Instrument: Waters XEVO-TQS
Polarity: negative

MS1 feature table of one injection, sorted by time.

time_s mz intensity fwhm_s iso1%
216 194.645 2.1e6 14 -
216 231.209 2.0e6 31 -
216 61.122 1.4e6 10 -
216 117.095 1.2e6 16 -
216 303.116 1.1e6 12 -
216 232.938 9.8e5 24 -
218 228.327 2.4e6 27 -
218 230.696 2.3e6 24 -
218 339.165 1.8e6 27 -
218 215.776 1.6e6 94 -
218 180.749 1.2e6 63 -
218 215.072 1.1e6 18 -
218 283.907 9.1e5 12 -
220 230.953 2.4e6 27 -
220 259.255 1.6e6 8 -
220 126.893 1.6e6 27 -
220 208.028 1.5e6 73 -
220 60.930 1.4e6 14 -
220 148.026 8.6e5 10 -
222 230.824 2.2e6 31 -
222 325.527 2.0e6 31 -
222 227.495 1.9e6 35 -
222 134.898 1.8e6 20 -
222 134.706 1.8e6 14 -
222 179.020 1.6e6 14 -
222 94.745 1.6e6 131 -
222 311.440 1.5e6 49 -
222 134.770 1.4e6 24 -
222 194.517 1.4e6 12 -
222 339.229 1.3e6 16 -
222 194.581 8.0e5 12 -
224 230.888 2.4e6 27 -
224 339.037 1.9e6 10 -
224 254.645 1.7e6 41 -
224 134.962 1.7e6 10 -
224 181.069 1.4e6 45 -
224 207.964 1.3e6 33 -
224 134.834 1.2e6 8 -
224 338.845 1.1e6 16 -
226 339.293 2.7e6 14 -
226 310.992 2.4e6 39 -
226 194.965 1.9e6 49 -
226 184.783 1.7e6 39 -
226 324.695 1.6e6 27 -
226 310.672 1.5e6 35 -
226 215.840 1.4e6 16 -
226 117.031 1.3e6 37 -
226 283.843 1.2e6 51 -
226 116.775 1.2e6 39 -
226 284.356 1.2e6 33 -
226 256.246 1.1e6 16 -
226 195.221 8.6e5 18 -
228 254.709 3.2e6 14 -
228 185.040 2.5e6 18 -
228 184.655 2.1e6 12 -
228 227.559 2.0e6 37 -
228 185.232 1.7e6 18 -
228 195.157 1.5e6 27 -
228 162.627 1.4e6 22 -
228 297.226 1.0e6 27 -
228 339.485 8.2e5 18 -
228 124.204 7.7e5 29 -
228 136.051 7.6e5 10 -
230 230.568 3.5e6 14 -
230 125.676 2.0e6 31 -
230 125.548 1.8e6 45 -
230 297.162 1.8e6 10 -
230 185.296 1.8e6 18 -
230 215.969 1.6e6 16 -
230 228.391 1.4e6 45 -
230 215.712 1.3e6 22 -
230 180.557 1.2e6 24 -
230 97.114 1.1e6 14 -
230 126.061 7.5e5 12 -
232 195.093 1.6e6 27 -
232 284.419 1.3e6 22 -
232 295.689 1.2e6 16 -
232 297.098 1.1e6 29 -
235 246.961 6.5e6 10 -
235 284.163 2.2e6 73 -
235 290.887 2.1e6 18 -
235 225.125 1.7e6 12 -
235 184.527 1.6e6 10 -
235 311.504 1.5e6 18 -
235 180.493 1.0e6 31 -
237 194.837 2.1e6 27 -
237 184.719 1.9e6 18 -
237 95.193 1.6e6 96 -
237 290.759 1.5e6 18 -
237 218.018 1.4e6 24 -
237 162.819 1.3e6 24 -
237 207.772 1.2e6 31 -
237 147.386 1.1e6 20 -
237 296.713 8.9e5 12 -
239 293.960 1.6e6 16 -
239 116.711 1.2e6 14 -
239 339.037 1.2e6 35 -
239 290.630 1.2e6 18 -
239 126.189 1.1e6 16 -
241 208.284 1.7e6 61 -
